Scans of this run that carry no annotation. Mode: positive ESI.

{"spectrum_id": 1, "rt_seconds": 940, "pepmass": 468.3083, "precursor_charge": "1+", "peakList": {"57.023": 2, "71.050": 3, "85.080": 2, "89.070": 100, "104.100": 4, "133.105": 92, "177.121": 32, "184.073": 4, "195.085": 8, "221.148": 2, "239.141": 9, "283.201": 100, "451.360": 3}}

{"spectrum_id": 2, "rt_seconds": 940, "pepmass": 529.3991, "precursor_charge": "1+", "peakList": {"86.094": 7, "104.089": 76, "184.030": 100, "258.070": 3, "346.342": 3, "388.300": 4, "511.394": 20}}

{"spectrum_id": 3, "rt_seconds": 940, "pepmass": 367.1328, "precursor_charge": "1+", "peakList": {"101.045": 7, "197.087": 92, "198.033": 100, "309.254": 3}}

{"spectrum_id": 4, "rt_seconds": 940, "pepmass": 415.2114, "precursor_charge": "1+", "peakList": {"71.030": 2, "91.015": 2, "119.076": 100, "120.075": 60, "133.077": 2, "135.034": 3, "202.071": 2, "216.050": 3, "297.270": 3}}

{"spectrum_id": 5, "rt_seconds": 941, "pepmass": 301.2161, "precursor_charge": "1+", "peakList": {"54.894": 5, "57.006": 6, "68.930": 5, "109.114": 6, "120.048": 7, "123.133": 6, "133.024": 8, "147.193": 6, "159.104": 5, "173.154": 6, "180.062": 100, "181.017": 56, "194.049": 68, "195.094": 58, "213.093": 5, "241.879": 6, "255.124": 6, "283.244": 20}}

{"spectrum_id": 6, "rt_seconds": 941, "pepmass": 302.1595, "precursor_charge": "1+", "peakList": {"54.924": 11, "56.945": 5, "66.959": 4, "71.021": 4, "85.119": 6, "97.047": 4, "99.011": 100, "102.109": 22, "123.095": 9, "141.073": 6, "180.020": 5, "181.058": 23, "182.105": 9, "194.069": 5, "195.138": 17, "196.163": 10, "202.131": 5, "213.123": 16}}

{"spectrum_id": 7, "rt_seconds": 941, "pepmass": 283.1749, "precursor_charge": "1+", "peakList": {"54.936": 11, "57.014": 2, "88.049": 37, "142.051": 100}}

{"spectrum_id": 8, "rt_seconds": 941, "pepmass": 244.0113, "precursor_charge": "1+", "peakList": {"54.961": 70, "57.989": 3, "72.965": 28, "83.102": 100, "85.011": 6, "102.076": 4, "111.971": 4, "123.023": 3, "129.896": 6, "132.009": 5, "136.071": 4, "155.045": 4, "157.895": 6, "159.918": 18, "184.001": 3, "188.039": 5, "216.032": 7, "226.122": 5}}

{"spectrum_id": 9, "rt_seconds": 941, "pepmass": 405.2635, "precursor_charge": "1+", "peakList": {"73.008": 4, "88.024": 4, "102.050": 5, "113.062": 8, "114.062": 3, "149.059": 9, "166.119": 3, "179.095": 3, "259.123": 6, "271.285": 3, "281.004": 7, "284.989": 6, "287.115": 3, "299.085": 22, "315.124": 100, "343.348": 4, "355.162": 7, "371.245": 81}}

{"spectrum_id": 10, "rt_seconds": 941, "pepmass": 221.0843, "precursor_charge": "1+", "peakList": {"54.987": 24, "56.971": 24, "69.034": 93, "71.069": 11, "72.988": 17, "81.028": 16, "83.054": 31, "91.110": 14, "93.051": 19, "95.076": 17, "97.129": 28, "107.112": 23, "109.057": 13, "111.113": 18, "121.045": 14, "125.146": 64, "149.020": 100, "153.081": 22}}

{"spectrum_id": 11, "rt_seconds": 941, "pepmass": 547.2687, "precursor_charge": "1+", "peakList": {"104.114": 75, "105.119": 19, "119.115": 4, "184.079": 100, "185.081": 25, "258.125": 2, "529.351": 22}}

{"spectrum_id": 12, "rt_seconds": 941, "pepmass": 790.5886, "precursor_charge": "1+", "peakList": {"88.097": 11, "89.006": 79, "90.092": 20, "104.098": 16, "133.070": 100, "133.963": 22, "147.012": 23, "175.059": 16, "177.098": 25, "178.185": 19, "184.178": 25, "459.355": 15, "460.264": 34, "509.383": 12, "518.252": 20, "528.751": 11, "541.246": 13, "569.288": 11}}

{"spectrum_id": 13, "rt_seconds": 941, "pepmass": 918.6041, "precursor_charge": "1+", "peakList": {"104.066": 13, "139.056": 7, "146.974": 39, "184.026": 12, "259.274": 5, "313.067": 13, "447.288": 6, "459.210": 80, "487.175": 5, "497.287": 6, "518.354": 100, "520.640": 7, "606.192": 8, "635.164": 5, "831.472": 5, "855.566": 5, "874.074": 7, "896.875": 8}}

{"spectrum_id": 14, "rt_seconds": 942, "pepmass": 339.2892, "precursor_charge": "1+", "peakList": {"54.968": 21, "57.053": 57, "66.964": 21, "68.972": 50, "70.997": 15, "81.056": 42, "83.034": 56, "85.053": 21, "95.061": 50, "97.090": 48, "109.147": 33, "111.124": 22, "119.137": 18, "121.112": 27, "135.166": 26, "149.151": 18, "227.036": 14, "283.142": 100}}

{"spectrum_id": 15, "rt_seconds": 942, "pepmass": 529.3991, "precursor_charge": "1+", "peakList": {"70.931": 6, "86.076": 8, "89.121": 7, "103.007": 5, "104.093": 100, "105.122": 20, "117.096": 5, "132.982": 8, "146.941": 8, "165.031": 8, "184.065": 100, "185.124": 23, "291.284": 8, "347.359": 4, "359.137": 7, "389.171": 4, "471.279": 39, "512.412": 23}}

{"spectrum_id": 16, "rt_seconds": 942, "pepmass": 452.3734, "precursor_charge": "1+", "peakList": {"59.992": 6, "69.064": 4, "71.058": 2, "83.081": 3, "84.998": 44, "89.047": 17, "90.035": 4, "102.089": 5, "111.123": 3, "131.112": 2, "133.093": 11, "134.118": 3, "284.136": 2, "311.312": 2, "352.371": 2, "434.309": 3, "435.398": 2, "452.379": 100}}

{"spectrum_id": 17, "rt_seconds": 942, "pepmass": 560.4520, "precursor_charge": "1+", "peakList": {"71.031": 21, "87.101": 12, "89.052": 100, "121.085": 25, "133.041": 89, "147.030": 16, "149.121": 8, "165.088": 47, "177.017": 30, "191.030": 7, "209.083": 29, "261.236": 38, "287.213": 6, "305.257": 77, "305.757": 6, "349.249": 15, "403.308": 54, "543.473": 45}}

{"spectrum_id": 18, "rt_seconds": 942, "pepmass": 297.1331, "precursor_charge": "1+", "peakList": {"54.987": 58, "56.951": 42, "69.072": 28, "73.035": 34, "81.032": 50, "83.065": 26, "91.092": 22, "95.037": 28, "97.128": 28, "111.107": 18, "121.104": 22, "133.039": 47, "225.107": 61, "226.171": 18, "226.978": 100, "241.014": 24, "281.051": 66, "283.035": 90}}

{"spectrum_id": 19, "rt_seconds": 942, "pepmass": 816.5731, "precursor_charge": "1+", "peakList": {"94.985": 10, "104.067": 6, "146.946": 50, "184.082": 15, "210.250": 7, "313.236": 24, "314.250": 14, "321.266": 12, "459.302": 62, "460.286": 100, "481.457": 11, "518.269": 63, "519.218": 82, "519.818": 14, "528.397": 7, "753.129": 6, "759.502": 8, "799.496": 15}}

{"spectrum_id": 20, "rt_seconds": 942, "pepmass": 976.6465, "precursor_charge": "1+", "peakList": {"86.118": 7, "104.048": 3, "146.957": 31, "277.163": 3, "313.228": 18, "313.664": 8, "327.134": 4, "364.995": 3, "459.235": 73, "460.298": 7, "518.336": 100, "518.834": 5, "519.179": 3, "519.534": 5, "560.089": 3, "585.428": 3, "596.140": 5, "613.229": 4}}

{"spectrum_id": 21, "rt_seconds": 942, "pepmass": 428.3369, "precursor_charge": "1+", "peakList": {"57.013": 14, "71.072": 22, "72.084": 4, "81.054": 5, "85.019": 8, "89.009": 3, "97.079": 4, "111.130": 4, "121.115": 14, "122.061": 9, "139.088": 29, "140.130": 17, "164.979": 5, "185.094": 23, "186.062": 14, "203.101": 100, "204.094": 67, "271.147": 10}}

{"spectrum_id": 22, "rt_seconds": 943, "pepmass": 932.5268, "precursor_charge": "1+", "peakList": {"86.120": 15, "95.047": 4, "102.054": 2, "104.107": 10, "146.941": 26, "182.986": 3, "183.925": 3, "247.152": 3, "262.196": 3, "313.182": 19, "401.224": 4, "437.222": 2, "459.278": 79, "518.379": 100, "518.834": 11, "519.138": 4, "569.030": 4, "828.135": 4}}

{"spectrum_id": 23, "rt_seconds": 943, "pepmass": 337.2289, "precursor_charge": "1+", "peakList": {"56.987": 6, "57.938": 4, "81.073": 8, "82.971": 6, "84.082": 5, "87.075": 4, "95.036": 4, "101.036": 9, "102.043": 4, "123.117": 7, "143.084": 6, "184.018": 5, "202.165": 7, "224.895": 4, "226.078": 10, "281.082": 26, "282.123": 100, "321.301": 4}}

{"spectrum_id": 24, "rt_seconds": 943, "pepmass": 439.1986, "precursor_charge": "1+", "peakList": {"56.972": 4, "71.044": 5, "89.065": 6, "133.141": 5, "134.176": 2, "164.892": 4, "239.157": 2, "240.159": 2, "275.158": 35, "379.296": 100, "421.203": 2, "422.416": 5}}

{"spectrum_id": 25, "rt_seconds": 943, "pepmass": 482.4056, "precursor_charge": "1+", "peakList": {"56.939": 39, "70.994": 49, "85.062": 36, "89.022": 100, "104.129": 33, "111.102": 5, "133.085": 90, "177.072": 28, "184.076": 43, "195.111": 6, "238.982": 5, "271.162": 7, "283.167": 49, "324.302": 14, "421.412": 9, "422.357": 52, "464.328": 8, "465.480": 36}}

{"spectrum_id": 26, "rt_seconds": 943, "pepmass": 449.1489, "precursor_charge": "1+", "peakList": {"56.949": 5, "82.999": 3, "149.063": 2, "337.059": 70, "393.119": 100, "431.394": 4}}

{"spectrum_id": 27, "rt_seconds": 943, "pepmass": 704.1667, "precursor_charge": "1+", "peakList": {"81.073": 10, "91.082": 5, "97.060": 2, "98.073": 7, "119.072": 5, "121.103": 2, "147.129": 12, "164.050": 23, "165.152": 9, "180.112": 6, "182.220": 100, "184.015": 9, "190.075": 18, "191.077": 31, "208.109": 85, "226.119": 56, "518.359": 3, "660.132": 3}}

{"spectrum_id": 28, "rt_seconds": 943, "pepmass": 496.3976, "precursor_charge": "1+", "peakList": {"86.953": 16, "104.904": 6, "183.181": 14, "183.820": 100, "258.090": 7, "313.358": 16, "419.276": 2, "478.351": 22}}

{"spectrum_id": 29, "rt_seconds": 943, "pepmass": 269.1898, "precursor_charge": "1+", "peakList": {"54.991": 32, "57.059": 7, "68.990": 6, "71.083": 3, "81.064": 7, "83.059": 5, "95.058": 5, "97.076": 3, "99.060": 100, "107.106": 3, "109.130": 5, "111.130": 3, "121.108": 3, "123.048": 3, "135.071": 3, "209.099": 3, "213.116": 6, "251.167": 4}}

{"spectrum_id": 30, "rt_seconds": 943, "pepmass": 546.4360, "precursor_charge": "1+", "peakList": {"184.050": 100, "184.779": 2, "258.095": 2, "528.421": 16}}

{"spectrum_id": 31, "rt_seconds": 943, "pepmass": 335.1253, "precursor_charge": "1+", "peakList": {"54.894": 6, "57.020": 11, "66.999": 7, "71.062": 7, "81.065": 10, "85.060": 9, "94.960": 13, "97.052": 5, "109.092": 8, "121.157": 12, "135.065": 8, "149.030": 23, "175.214": 5, "217.209": 11, "222.904": 14, "275.051": 5, "279.125": 100, "317.295": 5}}

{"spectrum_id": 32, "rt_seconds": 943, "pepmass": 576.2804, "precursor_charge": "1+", "peakList": {"71.929": 4, "86.071": 11, "102.109": 12, "104.060": 6, "119.130": 4, "133.060": 5, "147.037": 23, "159.050": 20, "184.137": 16, "202.107": 8, "313.230": 15, "379.325": 10, "397.099": 7, "425.789": 5, "459.268": 94, "518.298": 100, "526.305": 4, "532.221": 4}}

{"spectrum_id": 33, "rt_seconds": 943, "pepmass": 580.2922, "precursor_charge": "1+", "peakList": {"102.091": 10, "104.050": 100, "133.064": 9, "183.900": 36, "184.214": 17, "239.983": 17, "268.033": 8, "270.008": 6, "313.130": 7, "322.995": 9, "419.115": 10, "449.185": 17, "461.050": 6, "475.205": 18, "478.326": 50, "509.490": 6, "534.328": 14, "534.767": 6}}

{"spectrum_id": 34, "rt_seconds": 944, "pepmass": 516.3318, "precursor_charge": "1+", "peakList": {"71.006": 9, "85.046": 24, "89.097": 68, "104.121": 12, "119.078": 11, "121.067": 33, "133.063": 73, "147.037": 9, "165.085": 53, "177.088": 26, "209.116": 26, "261.149": 25, "271.154": 10, "305.242": 59, "359.201": 100, "369.234": 10, "457.213": 11, "499.367": 40}}

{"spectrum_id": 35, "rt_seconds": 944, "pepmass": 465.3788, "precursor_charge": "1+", "peakList": {"56.921": 12, "71.071": 23, "85.084": 22, "89.053": 54, "91.020": 8, "133.061": 33, "177.109": 10, "223.087": 11, "225.038": 15, "283.181": 12, "300.936": 18, "357.053": 6, "361.959": 8, "365.260": 7, "405.241": 15, "429.204": 6, "447.301": 8, "465.382": 100}}

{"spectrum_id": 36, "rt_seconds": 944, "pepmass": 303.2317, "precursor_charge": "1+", "peakList": {"57.021": 5, "68.950": 8, "99.124": 3, "109.140": 3, "111.153": 3, "121.017": 3, "123.126": 2, "135.071": 2, "139.082": 16, "165.035": 32, "201.131": 3, "205.000": 64, "219.114": 3, "237.191": 2, "257.299": 5, "275.096": 16, "285.248": 5, "303.235": 100}}

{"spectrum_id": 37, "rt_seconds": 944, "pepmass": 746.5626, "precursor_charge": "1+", "peakList": {"71.095": 3, "85.041": 3, "87.042": 11, "89.074": 100, "116.980": 3, "131.080": 6, "133.162": 91, "175.149": 5, "177.003": 28, "184.103": 14, "221.041": 5, "283.110": 2, "547.348": 17}}

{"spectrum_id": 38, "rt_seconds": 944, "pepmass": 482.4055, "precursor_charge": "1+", "peakList": {"56.972": 47, "70.982": 53, "85.080": 41, "88.931": 100, "104.105": 23, "123.142": 28, "133.013": 95, "134.003": 26, "177.008": 27, "184.074": 42, "202.113": 27, "283.197": 36, "284.206": 47, "284.737": 44, "334.773": 27, "412.207": 20, "423.413": 50, "466.414": 61}}

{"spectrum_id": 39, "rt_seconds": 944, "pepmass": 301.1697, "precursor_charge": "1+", "peakList": {"56.970": 6, "81.054": 5, "95.066": 5, "109.113": 5, "112.985": 5, "120.089": 8, "120.988": 7, "133.050": 12, "159.035": 7, "173.146": 10, "180.019": 100, "181.033": 66, "194.153": 73, "195.043": 71, "255.071": 9, "259.091": 6, "283.133": 13, "285.112": 6}}

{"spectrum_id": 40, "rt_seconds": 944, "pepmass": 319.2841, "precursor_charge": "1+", "peakList": {"56.976": 100, "58.956": 22, "66.977": 15, "69.092": 20, "71.057": 88, "81.071": 21, "83.056": 26, "85.105": 63, "89.051": 57, "95.018": 26, "97.042": 14, "109.049": 17, "121.057": 17, "123.122": 13, "135.017": 13, "151.117": 19, "283.255": 14, "301.237": 32}}

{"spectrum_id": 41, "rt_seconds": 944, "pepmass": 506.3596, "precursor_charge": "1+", "peakList": {"86.045": 6, "102.062": 7, "104.105": 100, "136.000": 2, "184.090": 13, "365.269": 4, "488.286": 2}}

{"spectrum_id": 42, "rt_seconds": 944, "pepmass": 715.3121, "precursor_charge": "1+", "peakList": {"121.051": 4, "159.010": 57, "174.168": 62, "383.764": 5, "393.118": 5, "425.709": 6, "433.226": 27, "448.171": 29, "449.212": 5, "523.176": 6, "551.045": 6, "551.413": 5, "566.399": 4, "579.238": 48, "607.256": 66, "622.385": 86, "635.343": 100, "698.209": 6}}

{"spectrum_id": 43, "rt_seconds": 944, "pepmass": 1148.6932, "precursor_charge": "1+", "peakList": {"104.051": 20, "111.134": 37, "183.150": 18, "201.059": 100, "255.154": 42, "273.166": 21, "313.160": 77, "317.133": 10, "401.267": 67, "437.056": 18, "459.188": 14, "469.478": 10, "567.970": 9, "601.281": 27, "602.686": 9, "713.517": 11, "852.952": 12, "913.424": 10}}

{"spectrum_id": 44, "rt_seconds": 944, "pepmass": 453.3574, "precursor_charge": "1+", "peakList": {"56.933": 39, "59.974": 16, "66.995": 60, "69.061": 24, "71.057": 37, "81.097": 36, "83.093": 35, "85.023": 100, "95.071": 48, "111.105": 29, "119.072": 15, "123.112": 23, "137.104": 13, "154.943": 36, "173.063": 39, "210.104": 15, "417.357": 12, "435.292": 47}}

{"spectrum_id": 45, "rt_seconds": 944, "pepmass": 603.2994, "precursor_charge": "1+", "peakList": {"86.086": 8, "89.114": 8, "110.934": 4, "122.936": 5, "133.032": 4, "146.980": 22, "203.204": 8, "283.217": 11, "313.320": 14, "343.207": 4, "377.108": 5, "389.162": 4, "459.289": 71, "461.064": 5, "518.367": 100, "543.299": 7, "567.289": 5, "585.348": 10}}

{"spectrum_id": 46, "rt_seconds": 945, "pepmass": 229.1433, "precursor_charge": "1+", "peakList": {"54.933": 9, "56.934": 4, "67.068": 8, "69.033": 18, "80.977": 3, "83.056": 6, "88.121": 9, "95.040": 7, "97.007": 5, "100.007": 100, "105.023": 4, "108.014": 8, "114.124": 12, "114.955": 9, "144.948": 6, "150.967": 6, "159.071": 5, "187.067": 5}}

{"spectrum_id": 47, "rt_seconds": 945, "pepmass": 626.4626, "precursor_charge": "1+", "peakList": {"123.094": 19, "149.070": 5, "221.017": 10, "223.021": 6, "224.992": 10, "226.980": 6, "239.022": 18, "239.972": 8, "241.009": 10, "295.293": 5, "296.057": 5, "297.119": 7, "299.032": 7, "326.335": 7, "366.361": 29, "371.183": 7, "426.397": 100, "454.326": 20}}

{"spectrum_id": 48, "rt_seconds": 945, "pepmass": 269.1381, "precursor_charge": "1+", "peakList": {"54.910": 30, "56.944": 32, "69.076": 14, "71.016": 21, "80.978": 12, "83.067": 9, "84.080": 8, "95.121": 14, "96.970": 7, "99.004": 100, "100.051": 47, "102.048": 10, "109.140": 9, "158.164": 25, "210.112": 10, "214.089": 7, "228.087": 16, "251.992": 8}}

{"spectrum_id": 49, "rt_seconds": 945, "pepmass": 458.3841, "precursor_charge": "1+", "peakList": {"56.943": 8, "71.046": 28, "89.062": 64, "121.098": 45, "127.146": 28, "133.094": 71, "147.115": 10, "149.018": 8, "159.103": 15, "165.067": 42, "177.076": 11, "203.151": 10, "209.064": 24, "247.160": 24, "291.234": 34, "315.138": 100, "398.311": 13, "441.333": 26}}

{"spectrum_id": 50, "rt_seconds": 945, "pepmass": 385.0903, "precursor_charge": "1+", "peakList": {"73.022": 16, "91.124": 12, "99.010": 27, "102.077": 18, "123.097": 12, "149.012": 22, "160.016": 7, "167.015": 18, "221.113": 34, "225.090": 100, "226.959": 18, "239.023": 42, "244.003": 7, "273.083": 15, "294.986": 14, "299.044": 24, "357.002": 16, "367.181": 5}}

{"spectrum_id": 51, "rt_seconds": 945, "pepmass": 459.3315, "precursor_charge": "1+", "peakList": {"95.017": 32, "148.959": 55, "158.969": 100, "159.971": 78, "160.981": 84, "166.890": 42, "169.142": 32, "222.980": 30, "225.000": 55, "227.023": 44, "239.041": 57, "240.208": 32, "299.115": 41, "301.053": 34, "382.425": 25, "383.276": 89, "405.233": 29, "443.287": 54}}

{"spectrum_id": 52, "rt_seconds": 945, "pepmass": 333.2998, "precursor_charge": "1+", "peakList": {"57.005": 100, "69.005": 17, "71.040": 84, "85.083": 44, "88.990": 45, "95.000": 25, "99.067": 17, "107.130": 17, "119.067": 20, "121.090": 22, "133.028": 33, "135.021": 25, "149.046": 16, "151.056": 26, "161.057": 74, "273.078": 29, "291.080": 18, "315.159": 38}}

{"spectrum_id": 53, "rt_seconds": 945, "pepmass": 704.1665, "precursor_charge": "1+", "peakList": {"81.114": 14, "86.997": 14, "89.013": 17, "91.061": 19, "112.107": 10, "147.006": 19, "164.054": 13, "166.040": 12, "182.226": 80, "183.127": 100, "184.039": 29, "190.053": 19, "191.205": 51, "208.138": 66, "209.090": 63, "226.084": 53, "227.141": 55, "663.467": 10}}

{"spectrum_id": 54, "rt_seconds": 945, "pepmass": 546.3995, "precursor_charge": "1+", "peakList": {"86.107": 6, "88.113": 2, "184.109": 100, "258.078": 2, "528.414": 17, "546.403": 44}}

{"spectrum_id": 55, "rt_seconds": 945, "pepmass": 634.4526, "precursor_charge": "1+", "peakList": {"71.060": 27, "85.059": 17, "87.114": 16, "95.072": 30, "113.115": 29, "119.079": 11, "133.136": 100, "147.048": 20, "156.003": 29, "165.109": 22, "177.002": 36, "184.025": 81, "209.155": 14, "247.263": 33, "291.200": 77, "335.245": 24, "491.386": 15, "617.462": 18}}

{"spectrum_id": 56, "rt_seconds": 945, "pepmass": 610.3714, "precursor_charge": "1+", "peakList": {"73.021": 3, "86.087": 4, "184.082": 100, "221.020": 4, "239.162": 5, "285.056": 6, "299.024": 5, "355.084": 30, "415.024": 2}}

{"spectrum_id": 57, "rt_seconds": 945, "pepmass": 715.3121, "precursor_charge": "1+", "peakList": {"89.109": 38, "133.076": 46, "175.154": 33, "184.105": 60, "356.803": 46, "384.812": 95, "399.755": 42, "426.769": 84, "441.800": 34, "468.778": 40, "510.898": 92, "514.924": 44, "578.897": 74, "580.328": 35, "606.115": 57, "608.362": 40, "623.303": 100, "636.208": 63}}

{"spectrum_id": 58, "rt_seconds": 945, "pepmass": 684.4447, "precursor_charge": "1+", "peakList": {"73.058": 2, "86.027": 3, "167.066": 2, "184.122": 100, "221.148": 3, "222.102": 5, "225.012": 2, "239.097": 5, "284.935": 4, "299.038": 2, "341.123": 4, "354.119": 2, "355.086": 9, "359.053": 15, "429.034": 12, "523.333": 3, "536.323": 7, "650.539": 11}}

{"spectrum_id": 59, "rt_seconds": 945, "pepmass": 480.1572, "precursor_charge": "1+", "peakList": {"104.041": 16, "149.025": 10, "167.067": 8, "184.044": 5, "223.055": 100, "225.055": 12, "280.971": 10, "281.291": 6, "285.005": 10, "297.090": 24, "299.061": 72, "321.243": 9, "322.261": 30, "339.365": 8, "355.034": 39, "358.989": 8, "371.137": 10, "420.264": 68}}

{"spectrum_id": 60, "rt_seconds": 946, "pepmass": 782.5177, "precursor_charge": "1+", "peakList": {"87.061": 14, "89.050": 14, "125.005": 15, "132.962": 27, "169.045": 12, "184.122": 53, "247.081": 30, "265.101": 12, "285.175": 13, "301.135": 15, "346.084": 11, "419.215": 16, "481.300": 11, "527.225": 17, "528.261": 29, "653.191": 17, "653.510": 22, "654.512": 100}}

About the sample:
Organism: Homo sapiens
Acquired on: Orbitrap Eclipse
Preparation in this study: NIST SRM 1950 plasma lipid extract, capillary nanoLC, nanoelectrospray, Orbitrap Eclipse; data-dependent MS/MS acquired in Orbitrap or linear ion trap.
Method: MS/MS in quadrupole linear ion trap
Material: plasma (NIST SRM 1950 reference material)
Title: Maximizing MS/MS Acquisition for Lipidomics Using Capillary Separation and Orbitrap Tribrid Mass Spectrometer
Keywords: lipidomics, nanoLC, tribrid instrument
